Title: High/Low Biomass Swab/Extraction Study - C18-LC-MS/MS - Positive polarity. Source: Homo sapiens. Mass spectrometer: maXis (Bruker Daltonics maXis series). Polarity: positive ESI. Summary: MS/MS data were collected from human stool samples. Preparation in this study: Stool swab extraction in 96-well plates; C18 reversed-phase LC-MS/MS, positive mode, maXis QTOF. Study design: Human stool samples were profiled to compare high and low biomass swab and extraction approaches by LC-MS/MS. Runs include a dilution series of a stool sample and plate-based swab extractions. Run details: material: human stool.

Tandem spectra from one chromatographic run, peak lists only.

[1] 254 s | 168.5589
91.049 60
97.989 19
98.983 44
100.022 14
105.035 100
107.076 45
116.005 42
123.080 56
125.991 35
126.044 70
127.037 45
128.068 47
133.015 23
144.830 19
144.960 11
144.991 24
146.029 41
147.055 30
147.975 39
149.964 54
150.928 45
151.072 38
156.088 70
157.057 55
157.116 25
158.037 75
164.023 57

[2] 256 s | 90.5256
79.006 44
79.018 69
88.024 100

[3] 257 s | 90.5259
79.018 18
79.512 19
88.023 100
88.068 11
88.689 10
90.525 22

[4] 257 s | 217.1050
85.064 22
97.989 19
105.032 98
111.119 15
115.981 19
125.095 16
132.100 22
156.921 15
159.060 25
160.991 30
169.122 19
174.989 15
178.104 23
179.002 23
188.087 28
191.013 20
195.053 56
195.087 19
196.099 7
197.011 15
197.039 17
198.033 10
201.024 13
204.055 50
204.134 26
205.879 8
208.949 8
209.173 11
214.943 20
217.106 100

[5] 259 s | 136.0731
94.067 11
97.951 13
106.050 22
116.003 18
117.957 14
124.048 16
126.044 12
128.001 10
136.073 100

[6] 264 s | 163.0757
82.062 36
96.081 26
98.995 33
105.035 31
106.038 37
107.054 50
111.112 43
119.972 37
121.973 28
122.061 25
124.048 37
129.058 40
139.985 49
140.982 27
141.065 32
143.997 76
145.003 31
145.063 6
146.015 34
150.059 31
150.081 36
151.990 47
152.075 41
155.914 47
161.078 36
163.078 100

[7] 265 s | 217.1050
95.084 16
105.033 28
111.086 32
128.079 12
129.021 11
135.957 16
143.049 16
154.001 17
157.041 21
158.027 8
158.082 13
158.800 6
158.943 3
165.089 24
169.948 18
179.003 14
187.041 19
187.923 14
190.012 19
193.007 10
195.049 24
197.014 19
197.106 17
199.064 14
204.061 18
205.070 19
207.059 24
209.078 20
211.049 25
215.039 28
217.105 100

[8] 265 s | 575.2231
187.153 14
211.072 14
220.104 15
233.079 29
243.067 19
247.933 11
261.108 89
261.163 15
262.119 15
282.986 10
317.168 13
324.214 12
337.106 100
338.109 28
339.981 10
343.145 12
361.002 13
365.140 30
366.136 12
374.140 10
376.131 11
380.136 11
405.010 11
429.220 11
430.098 11
435.073 11
442.519 14
449.995 13
451.050 15
455.024 11
486.418 14
519.280 11
530.352 16
536.266 14
545.013 15
572.323 11

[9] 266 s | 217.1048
89.060 26
97.103 23
101.950 35
105.036 88
111.951 13
117.929 20
134.886 18
144.001 27
158.081 19
158.152 33
160.995 27
161.131 32
162.994 23
165.087 14
173.009 8
174.096 22
174.992 9
175.967 23
175.990 19
176.092 18
179.011 26
186.042 28
195.051 66
195.093 33
196.049 17
197.008 29
204.049 24
206.076 37
207.062 23
211.055 24
215.023 34
215.060 16
217.103 100

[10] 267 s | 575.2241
146.089 11
179.005 12
232.964 13
233.077 15
236.073 14
240.110 16
257.880 13
261.108 50
262.112 12
301.788 17
318.782 14
332.146 11
337.105 100
337.177 11
338.114 14
339.223 14
353.008 11
365.137 43
366.136 16
379.064 15
389.050 14
389.992 18
408.105 11
425.038 11
425.140 13
437.024 16
458.500 12
469.105 15
472.030 14
479.989 13
508.953 15
516.119 12
516.507 11
526.309 12
531.191 12
572.314 11

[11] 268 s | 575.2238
161.002 8
172.996 6
173.093 7
233.086 6
260.726 8
261.109 42
286.896 7
303.053 6
315.111 7
321.325 6
331.060 9
337.105 100
338.108 13
345.392 7
347.716 7
353.894 7
355.163 8
365.135 29
366.136 12
375.696 6
394.267 8
404.990 6
415.014 7
417.062 8
426.897 8
436.966 7
457.028 6
461.105 8
479.284 6
496.804 8
497.531 7
503.505 8
511.173 8
556.458 7
562.001 10
573.232 6

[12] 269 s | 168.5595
79.015 44
84.958 35
85.971 42
102.027 51
105.035 60
110.005 31
123.973 36
125.062 50
127.976 48
127.998 52
133.011 9
133.923 33
137.900 15
138.059 58
139.981 38
140.094 9
141.978 49
145.084 35
146.034 32
151.043 37
151.079 50
151.109 50
158.037 52
161.086 45
163.027 10
166.049 60
167.044 100

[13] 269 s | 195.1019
97.097 31
98.987 60
99.102 5
105.037 56
109.964 42
118.007 60
130.994 46
133.966 15
136.073 100
140.059 39
141.025 35
144.001 55
146.032 48
151.038 28
151.091 43
152.969 59
153.982 47
154.090 64
155.000 40
155.999 26
157.121 29
163.027 30
163.993 42
170.960 44
173.104 40
176.970 35
179.071 49
182.112 75
184.061 65
190.043 51

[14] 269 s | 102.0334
79.018 93
83.038 11
84.936 8
88.023 100
88.054 3
88.101 6
91.026 11
97.029 35
98.032 13
98.869 3
100.034 12

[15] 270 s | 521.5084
110.070 100
129.103 38
174.010 45
197.011 50
217.082 39
226.967 39
252.083 40
261.114 42
262.115 50
269.032 49
276.267 45
297.057 51
303.035 87
321.218 40
325.106 54
331.218 39
349.141 52
354.867 50
357.080 51
385.134 40
395.484 41
409.089 45
414.799 48
416.050 42
420.985 44
423.927 47
426.001 41
443.255 50
451.485 45
461.706 56
466.851 48
489.057 65
498.486 56
502.122 41
507.500 50
519.181 42

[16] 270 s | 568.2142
172.095 33
188.128 33
188.152 31
195.087 27
213.044 25
239.076 23
251.130 30
252.132 31
254.095 100
254.120 24
258.090 30
299.106 26
302.845 27
327.945 23
337.101 51
338.105 86
356.055 24
358.050 25
365.125 24
377.938 24
396.972 23
398.026 38
407.141 23
423.821 26
439.042 23
441.132 25
442.490 27
443.490 27
460.097 24
473.300 36
487.910 28
490.491 31
524.021 28
526.249 29
537.671 28
555.075 34

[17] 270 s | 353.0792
105.033 77
138.127 46
159.083 59
160.995 62
163.067 38
185.051 54
195.132 45
206.031 65
207.082 69
209.064 66
216.058 84
232.073 55
235.139 51
237.989 61
239.081 44
241.032 65
264.942 70
266.176 67
267.180 27
272.208 32
273.038 20
285.070 18
295.076 55
295.201 75
297.218 48
302.897 64
311.087 77
314.201 60
330.053 52
331.215 55
334.297 62
335.236 51
340.961 39
342.773 59
348.914 46
351.214 100

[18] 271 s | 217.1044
97.099 24
98.934 19
100.136 10
104.027 22
105.032 40
111.048 18
113.965 21
117.052 12
135.064 13
135.967 12
151.977 18
157.026 15
160.990 35
172.038 17
174.984 18
176.960 13
179.000 44
182.947 16
183.065 18
183.135 16
191.054 10
193.010 17
193.134 9
193.212 12
193.854 10
194.103 17
195.050 52
196.051 24
197.014 14
200.104 19
202.954 22
204.052 16
204.132 19
207.048 20
215.016 14
217.104 100

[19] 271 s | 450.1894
134.072 19
157.083 22
160.989 30
172.093 14
178.997 22
205.047 20
225.080 14
233.079 19
241.100 14
257.896 21
261.108 22
273.084 16
308.917 20
310.165 15
317.016 17
319.108 14
321.054 15
331.215 23
337.107 100
338.114 39
342.063 20
350.897 14
363.060 16
364.668 14
371.005 28
389.048 17
389.660 20
389.983 19
398.018 20
407.057 21
409.087 21
410.075 22
411.062 17
417.070 15
430.197 16
448.676 18

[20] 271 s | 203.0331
84.958 93
92.057 31
97.993 52
101.057 100
118.124 35
125.100 47
143.070 44
143.996 75
144.014 81
144.106 27
144.164 8
144.960 33
159.972 55
162.006 87
162.099 26
163.004 52
163.055 11
163.993 39
165.066 47
166.054 8
177.012 35
181.008 8
182.039 40
185.048 34
186.965 30
189.168 36
203.037 31

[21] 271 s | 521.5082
101.069 61
105.033 60
179.005 47
196.150 42
210.008 60
211.925 60
213.090 72
221.078 63
223.019 53
242.110 41
251.792 45
262.079 55
262.108 63
279.884 56
295.004 56
309.133 46
313.106 62
337.113 79
340.091 67
353.165 51
370.997 44
397.907 52
399.042 56
399.145 46
428.257 46
435.081 60
440.117 48
442.126 47
464.239 68
498.494 100
499.768 43
503.201 42
506.117 60
507.989 64
513.551 44
519.314 44

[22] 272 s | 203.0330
97.991 34
101.059 39
101.952 45
125.022 33
128.052 44
143.994 43
144.991 43
148.028 52
157.974 42
160.959 36
160.984 37
162.009 100
163.017 37
168.069 38
178.978 25
179.987 33
180.020 33
180.121 4
184.983 38
187.055 30
193.126 36
197.003 11

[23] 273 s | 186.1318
84.959 100
98.991 73
100.929 41
105.114 52
117.979 45
135.085 43
139.990 56
140.994 33
143.994 59
144.967 63
146.142 12
157.031 51
161.945 20
163.030 41
163.130 84
167.109 54
170.062 52
172.093 46
175.118 61
179.002 72
180.016 44
181.005 55
181.126 57

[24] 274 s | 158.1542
105.031 39
109.104 39
117.988 23
123.968 29
127.010 38
138.962 34
139.053 56
140.019 43
141.095 31
141.959 56
158.151 100

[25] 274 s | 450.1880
119.085 17
127.071 15
130.092 18
157.967 23
179.036 17
197.008 16
202.977 14
211.064 19
224.030 17
229.147 21
237.079 20
242.062 15
251.124 19
261.104 24
267.052 18
268.918 15
274.080 21
277.134 14
279.120 16
279.977 18
289.109 16
323.223 18
337.106 100
338.112 28
341.232 18
349.947 16
351.899 16
359.911 17
360.813 15
365.130 14
382.897 20
387.017 18
399.185 18
408.052 16
409.053 16
448.207 16

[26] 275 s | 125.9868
84.959 100
94.123 13
102.969 25
102.993 47
106.040 35
115.043 16
124.050 47
125.984 27

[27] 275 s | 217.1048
105.034 100
106.035 42
111.077 40
136.066 27
136.961 33
140.985 31
144.976 33
147.994 27
149.947 4
154.134 57
158.087 24
159.010 36
160.990 31
167.103 37
167.986 27
171.035 16
173.004 33
178.998 65
181.053 34
181.088 33
181.123 47
193.007 45
195.045 84
197.011 28
198.005 25
198.050 24
200.216 4
201.112 36
204.063 48
207.066 49
211.202 29
217.104 95

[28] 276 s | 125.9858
83.975 20
84.960 100
95.024 22
109.100 44
115.048 27
124.050 44

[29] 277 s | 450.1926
105.031 21
129.105 21
133.066 31
155.002 26
175.922 22
178.019 23
190.113 22
195.977 22
201.002 37
213.091 24
231.075 27
231.096 31
236.073 30
237.150 27
241.774 27
271.153 26
277.137 23
304.026 21
313.194 21
314.212 23
319.173 24
320.933 21
323.217 23
337.107 100
338.101 35
339.113 27
340.084 23
362.197 22
389.060 50
399.024 23
406.015 22
408.077 27
417.042 28
420.777 31
421.096 22
448.209 23

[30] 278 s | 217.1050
88.078 14
88.955 11
105.035 36
129.981 12
130.971 16
145.022 18
145.072 15
147.989 10
151.980 10
154.048 13
154.990 15
156.056 16
158.082 6
160.990 15
163.070 8
179.000 17
186.039 13
186.099 10
190.121 11
195.052 3
195.129 9
195.999 12
197.010 11
198.000 14
198.045 16
200.997 9
205.090 14
215.022 7
217.103 100

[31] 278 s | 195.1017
89.060 42
105.029 39
123.962 44
126.027 52
133.087 100
136.073 62
151.970 51
162.056 9
168.980 35
169.008 6
170.973 20
171.067 39
171.960 48
172.978 31
175.037 30
179.037 16
195.099 50

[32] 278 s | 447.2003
102.095 21
107.085 22
111.052 23
133.068 100
134.066 67
135.057 20
151.033 24
177.108 22
209.007 21
212.062 23
218.038 28
221.774 38
223.979 23
233.071 19
239.128 22
241.187 20
247.089 20
250.935 19
258.708 24
278.991 19
297.136 26
299.007 31
299.062 25
305.105 20
306.924 21
314.879 28
333.179 20
337.104 68
345.084 23
347.005 23
363.943 22
382.105 22
387.080 25
424.206 20
439.747 21
445.158 21

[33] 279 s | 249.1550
105.034 100
136.071 60
137.080 41
154.098 59
155.002 52
161.043 63
165.947 55
167.104 31
172.090 32
179.007 14
183.168 56
187.117 55
193.032 53
198.084 34
203.068 39
205.107 54
209.939 47
215.139 47
222.144 68
226.028 46
231.035 65
238.038 38

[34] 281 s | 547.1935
87.099 13
89.060 17
115.962 16
133.066 12
199.062 15
216.140 14
231.940 12
244.828 14
267.024 15
288.194 13
313.068 16
319.108 19
336.329 13
337.104 100
337.669 13
338.101 38
339.104 14
340.106 13
340.392 15
361.127 15
376.093 14
377.942 15
389.136 14
398.038 17
400.235 18
416.043 15
417.075 14
418.041 18
434.988 15
439.096 15
462.249 13
493.481 18
497.016 21
498.775 19
510.277 17
515.699 13

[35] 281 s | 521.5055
149.058 45
169.060 58
177.977 42
229.075 51
232.024 45
237.971 64
251.096 46
258.151 43
262.121 58
267.092 53
294.107 54
302.036 45
313.219 51
314.138 48
331.211 45
337.095 73
338.012 53
339.947 44
348.061 53
358.020 67
364.159 65
365.131 100
405.370 50
413.391 63
434.080 45
450.189 79
450.295 44
461.036 58
466.723 64
468.666 92
487.238 43
489.479 62
498.445 56
499.808 50
507.487 55
518.977 69

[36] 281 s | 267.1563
95.088 26
100.076 39
101.059 32
133.107 34
153.136 46
169.081 36
169.987 32
172.097 21
174.979 20
177.142 41
186.111 58
186.161 41
189.045 23
189.124 32
191.104 25
197.011 37
201.042 30
203.102 40
209.101 43
211.827 35
221.014 32
224.190 31
237.076 30
241.026 43
249.153 19
258.103 42
262.814 13
267.158 100

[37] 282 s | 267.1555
85.107 77
105.031 38
112.014 37
147.117 56
157.031 62
160.982 36
163.111 35
179.002 33
180.955 24
184.988 35
186.126 45
205.079 32
208.025 47
208.981 36
216.026 22
233.180 11
236.238 11
239.153 45
242.776 48
243.052 52
251.108 58
258.097 40
261.108 46
267.157 100

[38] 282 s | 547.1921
129.101 17
160.994 14
163.027 13
192.133 13
233.082 31
257.108 12
292.337 11
314.339 15
321.218 11
327.984 13
333.691 18
336.818 11
337.104 100
337.154 15
338.108 46
338.170 16
378.917 14
389.415 12
407.065 18
409.057 11
417.216 15
426.141 12
439.113 15
442.005 13
453.545 17
454.108 11
463.178 16
466.152 12
467.148 14
474.989 13
479.101 14
480.564 14
483.026 14
492.598 16
526.984 12
545.240 19

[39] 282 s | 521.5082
172.103 50
177.985 43
209.047 43
219.085 45
225.105 44
229.919 41
241.137 47
242.975 41
254.913 46
257.146 40
293.821 71
311.188 41
312.864 50
314.205 61
316.040 53
321.928 48
337.110 100
349.896 41
366.047 58
383.244 49
388.000 43
390.054 59
395.176 42
396.046 42
420.007 57
433.950 48
435.438 56
441.934 51
445.972 43
451.038 43
457.691 63
478.109 79
481.070 57
485.274 66
498.484 58
507.989 40

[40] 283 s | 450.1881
130.060 23
133.029 17
161.990 20
175.108 17
176.114 27
188.917 20
190.911 19
199.126 35
234.929 23
250.907 19
251.121 21
262.131 19
264.092 18
271.860 20
275.046 19
278.068 19
326.258 21
328.925 20
335.251 23
337.105 100
338.110 21
340.066 17
347.249 20
357.238 19
365.138 19
366.143 19
369.166 19
377.988 19
381.207 29
387.248 19
389.253 27
393.470 36
407.058 22
413.262 23
414.176 17
433.138 23
